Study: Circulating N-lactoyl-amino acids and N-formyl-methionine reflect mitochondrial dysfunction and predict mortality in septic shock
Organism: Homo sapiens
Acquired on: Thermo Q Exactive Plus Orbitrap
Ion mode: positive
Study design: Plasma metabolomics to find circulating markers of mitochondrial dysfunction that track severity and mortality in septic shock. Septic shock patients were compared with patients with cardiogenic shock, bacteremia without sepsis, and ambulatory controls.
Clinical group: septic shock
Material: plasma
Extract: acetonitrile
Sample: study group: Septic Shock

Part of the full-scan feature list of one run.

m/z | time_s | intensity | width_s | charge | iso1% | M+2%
650.494 | 350 | 1.7e6 | 18 | - | - | -
813.999 | 350 | 1.6e6 | 17 | - | - | -
381.079 | 351 | 7.2e6 | 5 | 1 | 12 | -
102.091 | 351 | 5.1e6 | 8 | - | - | -
365.105 | 353 | 8.9e7 | 6 | 1 | 13 | 3
447.108 | 353 | 8.1e6 | 6 | 1 | 16 | -
360.150 | 353 | 4.1e6 | 6 | - | - | -
269.014 | 353 | 3.6e6 | 28 | - | - | -
469.090 | 353 | 3.2e6 | 6 | - | - | -
229.155 | 353 | 2.5e6 | 5 | 1 | 10 | -
187.004 | 353 | 2.1e6 | 30 | - | - | -
251.137 | 353 | 2.0e6 | 5 | - | - | -
529.112 | 353 | 1.7e6 | 5 | - | - | -
387.087 | 353 | 1.6e6 | 6 | - | - | -
551.093 | 353 | 1.5e6 | 6 | - | - | -
104.996 | 354 | 3.4e6 | 28 | - | - | -
191.040 | 355 | 3.0e7 | 6 | 1 | 5 | -
169.058 | 355 | 1.8e7 | 6 | 1 | 6 | -
355.046 | 355 | 1.0e7 | 6 | 1 | 10 | -
147.076 | 355 | 1.0e7 | 5 | 1 | 6 | -
273.043 | 355 | 8.3e6 | 6 | 1 | 7 | -
130.050 | 355 | 7.0e6 | 6 | - | - | -
437.049 | 355 | 5.3e6 | 6 | 1 | 13 | -
519.052 | 355 | 4.7e6 | 7 | 1 | 13 | -
601.055 | 355 | 4.2e6 | 6 | 1 | 18 | -
295.025 | 355 | 2.6e6 | 6 | - | - | -
151.048 | 355 | 2.1e6 | 5 | - | - | -
683.058 | 355 | 2.0e6 | 7 | - | - | -
213.022 | 355 | 1.8e6 | 6 | - | - | -
379.008 | 355 | 1.8e6 | 6 | - | - | -
350.993 | 356 | 2.2e6 | 9 | - | - | -
200.041 | 357 | 1.7e6 | 9 | - | - | -
178.059 | 357 | 1.5e6 | 10 | - | - | -
104.992 | 358 | 4.0e8 | 25 | 1 | 2 | -
188.999 | 358 | 2.4e6 | 36 | - | - | -
146.019 | 359 | 1.6e7 | 36 | 1 | 5 | -
153.024 | 359 | 7.8e6 | 7 | - | - | -
317.030 | 359 | 3.6e6 | 7 | - | - | -
186.988 | 359 | 2.2e6 | 13 | - | - | -
235.027 | 359 | 2.2e6 | 6 | - | - | -
150.014 | 359 | 1.8e6 | 7 | - | - | -
109.060 | 359 | 1.4e6 | 7 | - | - | -
104.107 | 361 | 3.1e6 | 6 | - | - | -
280.092 | 361 | 1.9e6 | 6 | - | - | -
177.025 | 361 | 1.6e6 | 7 | - | - | -
146.118 | 362 | 3.5e6 | 6 | - | - | -
261.046 | 364 | 1.9e6 | 5 | - | - | -
685.934 | 364 | 1.7e6 | 21 | - | - | -
129.957 | 364 | 1.7e6 | 31 | - | - | -
239.064 | 364 | 1.6e6 | 5 | - | - | -
217.082 | 364 | 1.6e6 | 5 | - | - | -
210.957 | 365 | 4.3e6 | 24 | - | - | -
250.949 | 367 | 1.5e7 | 26 | 1 | 3 | -
160.133 | 367 | 7.1e6 | 6 | 1 | 7 | -
332.952 | 367 | 6.7e6 | 29 | 1 | 6 | -
562.930 | 367 | 5.0e6 | 24 | - | - | -
480.927 | 367 | 4.8e6 | 23 | - | - | -
144.985 | 367 | 4.7e6 | 32 | - | - | -
414.955 | 367 | 3.1e6 | 25 | - | - | -
376.942 | 367 | 2.4e6 | 23 | - | - | -
182.115 | 367 | 1.5e6 | 6 | - | - | -
264.118 | 367 | 1.5e6 | 6 | - | - | -
226.988 | 369 | 6.1e7 | 36 | - | - | -
808.939 | 369 | 3.5e6 | 28 | - | - | -
104.996 | 369 | 3.5e6 | 13 | - | - | -
293.963 | 369 | 3.5e6 | 34 | - | - | -
468.946 | 369 | 2.5e6 | 22 | - | - | -
622.951 | 369 | 2.0e6 | 23 | 1 | 19 | 8
603.931 | 369 | 2.0e6 | 20 | - | - | -
105.996 | 370 | 7.7e6 | 9 | - | - | -
104.989 | 370 | 2.8e6 | 15 | - | - | -
458.945 | 371 | 2.3e6 | 26 | - | - | -
540.948 | 371 | 2.0e6 | 26 | - | - | -
268.999 | 373 | 5.3e8 | 36 | 1 | 6 | -
104.992 | 373 | 3.9e8 | 11 | 1 | 2 | -
186.995 | 373 | 2.8e8 | 36 | 1 | 4 | -
351.001 | 373 | 1.6e8 | 33 | 1 | 9 | 2
433.005 | 373 | 1.3e8 | 11 | 1 | 11 | 3
515.008 | 373 | 8.3e7 | 11 | 1 | 12 | 3
292.960 | 373 | 6.1e7 | 34 | - | - | -
597.010 | 373 | 4.8e7 | 10 | 1 | 16 | 4
374.963 | 373 | 3.5e7 | 34 | 1 | 7 | 3
538.969 | 373 | 3.3e7 | 32 | 1 | 11 | 3
456.966 | 373 | 2.7e7 | 32 | 1 | 10 | -
679.013 | 373 | 2.7e7 | 10 | 1 | 20 | 4
620.972 | 373 | 2.3e7 | 32 | 1 | 12 | 4
702.975 | 373 | 1.7e7 | 11 | 1 | 16 | 3
761.016 | 373 | 1.6e7 | 10 | 1 | 18 | -
526.988 | 373 | 1.2e7 | 10 | 1 | 10 | -
784.978 | 373 | 1.2e7 | 11 | 1 | 18 | 3
567.989 | 373 | 1.1e7 | 10 | 1 | 10 | -
843.020 | 373 | 9.7e6 | 10 | - | - | -
608.991 | 373 | 7.4e6 | 10 | 1 | 9 | -
579.970 | 373 | 7.2e6 | 11 | 1 | 9 | -
497.967 | 373 | 7.0e6 | 14 | - | - | -
866.981 | 373 | 6.9e6 | 10 | 1 | 19 | -
649.993 | 373 | 6.2e6 | 10 | - | - | -
690.994 | 373 | 5.1e6 | 9 | 1 | 13 | -
661.973 | 373 | 5.0e6 | 10 | - | - | -
644.933 | 373 | 4.7e6 | 26 | 1 | 14 | -
